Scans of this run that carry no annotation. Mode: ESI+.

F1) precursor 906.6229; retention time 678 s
838.638;100%
839.640;53%
840.639;21%
861.634;4%
841.652;4%
860.615;2%

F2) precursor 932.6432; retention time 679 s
864.655;100%
865.659;58%
866.657;16%
886.645;5%
867.650;5%
931.122;4%
930.613;3%
930.233;3%

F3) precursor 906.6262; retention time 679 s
838.637;100%
839.643;56%
840.645;11%
860.612;4%
841.644;3%
861.623;2%

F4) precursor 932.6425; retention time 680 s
864.654;100%
865.655;57%
866.660;13%
930.224;7%
929.223;5%
861.475;5%
931.135;3%
886.637;3%
867.657;3%

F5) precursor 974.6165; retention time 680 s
838.638;100%
839.640;54%
840.646;11%

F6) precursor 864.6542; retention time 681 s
864.654;100%
861.479;4%
862.482;2%
861.566;1%
583.258;1%

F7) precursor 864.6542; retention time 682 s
864.654;100%
861.480;2%
862.472;1%
583.250;1%
226.948;1%

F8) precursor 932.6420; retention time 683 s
864.653;100%
865.656;57%
929.226;34%
930.225;32%
866.658;14%
867.667;5%
861.469;3%

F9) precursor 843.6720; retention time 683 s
662.610;100%
840.648;70%
839.645;56%
680.618;49%
280.263;38%
663.609;37%
644.596;31%
841.648;21%
298.275;19%
681.624;18%
262.255;15%
664.615;14%
424.378;8%
263.245;8%
841.533;7%
682.627;6%
316.282;6%
645.607;5%

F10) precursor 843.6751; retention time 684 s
662.609;100%
839.640;69%
840.644;68%
680.619;54%
280.264;39%
262.253;31%
663.611;29%
681.621;24%
841.647;20%
298.276;19%
644.600;19%
664.613;13%
424.376;10%
682.625;10%
245.230;8%
263.246;8%
841.539;7%
299.278;6%

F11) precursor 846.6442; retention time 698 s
846.645;100%
569.271;13%
570.274;5%
568.270;5%
775.577;4%
295.896;3%
317.880;3%

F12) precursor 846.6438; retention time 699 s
846.644;100%
569.276;23%
570.289;7%
568.273;5%

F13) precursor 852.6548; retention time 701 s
852.654;100%
849.577;3%

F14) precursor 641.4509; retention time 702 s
641.452;100%
233.076;86%
283.261;11%
295.896;6%
234.077;6%
393.934;6%
325.945;5%
152.967;5%
317.891;5%
235.087;5%

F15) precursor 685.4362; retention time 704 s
685.436;100%
641.452;1%

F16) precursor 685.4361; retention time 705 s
685.436;100%

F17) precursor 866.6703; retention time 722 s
866.669;100%
559.516;21%
863.503;9%
560.525;7%
226.952;7%
317.875;5%
195.968;4%

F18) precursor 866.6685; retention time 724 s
866.669;100%
226.949;2%
559.513;1%
317.881;1%
864.642;1%

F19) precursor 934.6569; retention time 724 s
866.669;100%
867.670;66%
868.673;14%
503.244;5%
559.520;4%
888.642;4%

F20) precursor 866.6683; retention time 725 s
866.670;100%
863.491;1%
559.512;1%
864.500;1%
158.964;1%
226.954;1%

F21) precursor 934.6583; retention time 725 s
866.670;100%
867.670;55%
868.677;21%
889.652;5%
869.671;4%
888.655;4%
226.951;2%
559.514;2%

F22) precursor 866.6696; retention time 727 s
866.670;100%
863.506;1%

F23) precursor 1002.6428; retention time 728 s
866.667;100%
867.671;51%
868.677;25%
853.722;6%
869.679;5%

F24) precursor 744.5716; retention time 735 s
676.586;100%
677.588;50%
678.594;12%
741.484;7%
724.826;5%
315.192;4%
742.498;4%
699.573;4%
741.559;3%

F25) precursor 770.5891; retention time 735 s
702.602;100%
703.604;42%
704.599;11%
725.143;5%

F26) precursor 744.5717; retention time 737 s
676.583;100%
677.587;46%
678.594;13%
724.809;6%
741.565;4%
725.145;3%
742.564;3%
698.558;2%

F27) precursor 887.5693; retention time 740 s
887.568;100%
317.878;5%
511.104;5%
575.255;4%

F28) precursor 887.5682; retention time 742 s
887.567;100%
827.557;5%
541.935;5%

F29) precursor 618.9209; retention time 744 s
540.004;100%
615.577;38%
616.593;35%
477.988;32%
558.018;28%
393.971;24%
475.993;20%
455.988;15%
291.938;14%

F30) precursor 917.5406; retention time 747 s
639.244;100%
640.247;53%
552.234;32%
621.230;23%
553.241;20%
899.532;18%
848.655;18%
917.547;17%
579.222;16%
900.532;14%
595.258;13%
517.226;12%
641.250;10%
580.220;10%
611.246;9%
620.223;9%
535.228;8%
551.230;8%

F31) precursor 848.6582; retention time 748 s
848.658;100%
847.575;5%

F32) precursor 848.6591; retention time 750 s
848.659;100%
847.581;4%

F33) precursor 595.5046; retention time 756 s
317.209;100%
368.951;34%
195.970;20%
263.958;19%
595.509;18%
318.213;16%
436.941;12%
226.947;8%
386.961;7%
331.949;6%
158.963;6%
369.954;5%
300.946;5%
310.311;5%

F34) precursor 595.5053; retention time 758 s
317.209;100%
368.952;26%
318.212;19%
436.936;12%
595.508;10%
195.970;9%
386.962;9%
263.959;6%
235.963;6%
158.964;6%
325.948;5%
310.310;4%
226.950;3%
152.965;3%

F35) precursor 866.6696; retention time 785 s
866.668;100%
863.485;41%
864.497;25%
864.676;15%
226.950;14%
863.678;10%
862.683;8%
641.524;6%

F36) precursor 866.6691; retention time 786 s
866.669;100%
863.488;77%
864.492;53%
864.660;18%
641.510;9%
642.512;7%
863.686;6%
607.251;6%
583.256;5%
226.950;4%
862.680;4%
608.259;4%

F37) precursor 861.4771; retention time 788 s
861.479;100%
605.237;15%
226.950;13%
583.251;12%
607.258;8%
641.515;4%

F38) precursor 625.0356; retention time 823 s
622.029;100%
623.031;17%
540.005;11%
477.989;4%
558.014;4%
475.992;3%
393.971;2%
455.986;2%

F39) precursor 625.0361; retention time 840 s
622.029;100%
623.032;16%
540.006;11%
477.990;4%
558.016;4%
475.993;2%
393.970;2%
455.987;2%

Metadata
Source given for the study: food metagenome
MS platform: maXis
Method: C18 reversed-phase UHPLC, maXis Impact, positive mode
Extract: ethanol
Material: Pu'er tea
Data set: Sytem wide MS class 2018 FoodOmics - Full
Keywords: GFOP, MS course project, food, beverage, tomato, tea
